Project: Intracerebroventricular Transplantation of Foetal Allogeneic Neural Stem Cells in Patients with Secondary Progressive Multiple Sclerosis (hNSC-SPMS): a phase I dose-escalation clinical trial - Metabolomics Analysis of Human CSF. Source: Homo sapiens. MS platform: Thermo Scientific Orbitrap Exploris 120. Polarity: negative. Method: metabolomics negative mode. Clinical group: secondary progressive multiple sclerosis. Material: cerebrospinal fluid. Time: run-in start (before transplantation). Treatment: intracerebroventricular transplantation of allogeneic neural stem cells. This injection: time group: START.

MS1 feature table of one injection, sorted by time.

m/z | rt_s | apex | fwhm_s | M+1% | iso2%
639.1278 | 170 | 1.1e6 | 2 | 48 | 33
149.0095 | 170 | 9.9e5 | 3 | - | -
633.0932 | 170 | 4.7e5 | 1 | - | -
872.1835 | 170 | 4.5e5 | 3 | - | -
248.0798 | 170 | 4.3e5 | 2 | - | -
166.9937 | 170 | 3.2e5 | 3 | - | -
221.1215 | 170 | 3.2e5 | 2 | - | -
444.2448 | 170 | 3.0e5 | 3 | - | -
677.5497 | 170 | 2.5e5 | 3 | 60 | 60
470.2609 | 170 | 2.2e5 | 3 | - | -
636.1287 | 170 | 2.1e5 | 1 | - | -
953.1228 | 170 | 1.0e5 | 2 | - | -
156.9123 | 170 | 7.1e4 | 1 | - | -
511.3584 | 170 | 6.9e5 | 6 | - | -
510.3652 | 170 | 6.6e5 | 5 | - | -
417.3406 | 170 | 2.7e5 | 2 | - | -
860.0906 | 170 | 2.2e5 | 2 | - | -
571.4955 | 170 | 2.2e5 | 3 | - | -
589.3361 | 170 | 2.2e5 | 3 | - | -
423.0740 | 170 | 2.1e5 | 2 | - | -
797.1265 | 170 | 1.8e5 | 2 | - | -
305.1974 | 170 | 1.6e5 | 2 | - | -
425.0711 | 170 | 1.5e5 | 2 | - | -
82.9541 | 170 | 1.4e5 | 2 | - | -
609.5281 | 171 | 6.5e5 | 1 | 32 | -
857.0926 | 171 | 4.5e5 | 4 | 62 | -
361.2360 | 171 | 4.2e5 | 1 | - | -
537.0776 | 171 | 3.2e5 | 2 | - | -
739.1027 | 171 | 3.0e5 | 1 | 65 | -
687.5058 | 171 | 2.4e5 | 1 | - | -
417.3221 | 171 | 1.8e5 | 2 | - | -
92.0215 | 171 | 9.3e5 | 1 | - | -
136.8631 | 171 | 5.9e5 | 3 | - | -
89.0244 | 171 | 4.7e5 | 3 | - | -
236.0963 | 171 | 2.7e5 | 7 | - | -
167.8367 | 171 | 2.3e5 | 1 | - | -
647.1094 | 171 | 2.2e5 | 2 | - | -
127.0013 | 171 | 2.0e5 | 2 | - | -
311.1687 | 171 | 1.5e6 | 14 | - | -
225.0619 | 171 | 1.3e6 | 2 | - | -
447.0639 | 171 | 1.0e6 | 3 | 38 | 36
123.9021 | 171 | 7.7e5 | 5 | - | -
155.0018 | 171 | 7.3e5 | 3 | - | -
299.0988 | 171 | 6.4e5 | 2 | - | -
803.1054 | 171 | 6.0e5 | 4 | - | -
593.3732 | 171 | 5.1e5 | 5 | - | -
433.0663 | 171 | 4.8e5 | 2 | - | -
74.9901 | 171 | 4.3e5 | 2 | - | -
597.0810 | 171 | 4.2e5 | 4 | - | -
595.1021 | 171 | 4.2e5 | 3 | - | -
299.0809 | 171 | 4.1e5 | 1 | - | -
453.2710 | 171 | 3.5e5 | 5 | - | -
119.9470 | 171 | 3.3e5 | 2 | - | -
285.0652 | 171 | 2.9e5 | 2 | - | -
805.1039 | 171 | 2.8e5 | 6 | - | -
663.1042 | 171 | 2.1e5 | 3 | - | -
571.5128 | 171 | 1.1e6 | 2 | 52 | -
275.0544 | 171 | 8.5e5 | 3 | - | -
126.9647 | 171 | 7.9e5 | 29 | - | -
323.2204 | 171 | 7.2e5 | 1 | - | -
227.0219 | 171 | 6.8e5 | 1 | - | -
300.0435 | 171 | 6.7e5 | 1 | - | -
93.0013 | 171 | 5.1e5 | 2 | - | -
120.0316 | 171 | 5.0e5 | 2 | - | -
173.0251 | 171 | 4.9e5 | 1 | - | -
321.0627 | 171 | 3.7e5 | 1 | - | -
777.3596 | 171 | 3.6e5 | 1 | - | -
519.3908 | 171 | 3.2e5 | 5 | - | -
103.0037 | 171 | 3.0e5 | 2 | - | -
583.5131 | 171 | 2.8e5 | 1 | - | -
447.0814 | 171 | 2.8e5 | 2 | - | -
419.1516 | 171 | 1.8e5 | 2 | - | -
118.9269 | 172 | 1.2e6 | 8 | - | -
300.0258 | 172 | 7.3e5 | 2 | - | -
567.0881 | 172 | 6.4e5 | 2 | 37 | -
301.0233 | 172 | 4.6e5 | 2 | - | -
584.0789 | 172 | 3.4e5 | 3 | - | -
595.1562 | 172 | 3.2e5 | 3 | - | -
359.0837 | 172 | 2.8e5 | 2 | - | -
519.1035 | 172 | 2.8e5 | 2 | - | -
326.1876 | 172 | 2.3e5 | 6 | - | -
169.8335 | 172 | 2.0e5 | 3 | - | -
703.3408 | 172 | 1.1e6 | 1 | 52 | -
80.9168 | 172 | 8.0e5 | 10 | - | -
896.1546 | 172 | 5.2e5 | 5 | - | -
277.0514 | 172 | 4.2e5 | 2 | - | -
602.1266 | 172 | 2.8e5 | 2 | - | -
125.9002 | 172 | 2.8e5 | 4 | - | -
99.9258 | 172 | 2.7e5 | 3 | - | -
446.0840 | 172 | 2.5e5 | 2 | - | -
143.9914 | 172 | 2.2e5 | 1 | - | -
504.1217 | 172 | 9.5e5 | 2 | - | -
611.1328 | 172 | 8.2e5 | 2 | 43 | -
931.1315 | 172 | 7.8e5 | 2 | 59 | -
78.9189 | 172 | 6.5e5 | 60 | - | -
929.1327 | 172 | 6.0e5 | 3 | 68 | -
551.1480 | 172 | 3.8e5 | 1 | - | -
723.1076 | 172 | 3.7e5 | 2 | - | -
671.1539 | 172 | 1.1e6 | 1 | - | -
149.0096 | 172 | 9.1e5 | 2 | - | -
